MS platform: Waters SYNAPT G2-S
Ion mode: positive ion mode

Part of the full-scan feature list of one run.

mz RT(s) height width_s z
612.177 145 4.7e2 5 -
835.211 146 7.2e2 8 -
982.259 146 7.4e2 4 -
949.257 146 7.1e2 8 1
1021.288 146 5.9e2 6 -
876.250 146 4.2e2 7 -
141.033 146 5.0e2 4 -
762.209 147 4.3e2 3 -
343.287 148 5.9e2 2 -
363.304 148 3.7e2 2 -
268.258 149 3.9e2 3 -
343.274 149 7.1e2 2 2
411.102 149 4.5e2 5 -
833.226 150 7.2e2 1 -
321.755 150 7.0e2 4 2
907.247 150 6.6e2 1 -
386.820 150 5.0e2 2 -
163.039 150 4.5e2 4 -
428.843 150 4.0e2 2 -
760.209 150 7.0e2 2 -
92.999 150 6.3e2 4 -
429.359 150 6.2e2 3 -
103.019 150 5.5e2 3 -
265.044 150 6.9e2 5 -
289.288 150 5.4e2 6 -
408.340 150 4.8e2 2 -
279.133 150 4.6e2 3 -
450.863 150 4.4e2 3 -
364.797 151 8.5e2 2 -
310.809 151 5.6e2 3 -
761.196 151 4.2e2 2 -
289.789 151 4.0e2 1 -
343.277 151 6.5e2 2 -
115.019 151 7.0e2 21 -
129.034 151 6.2e2 8 -
267.768 151 5.7e2 5 -
950.262 151 4.8e2 3 -
1023.289 151 3.9e2 2 -
119.014 151 6.4e2 25 -
113.004 151 6.3e2 3 -
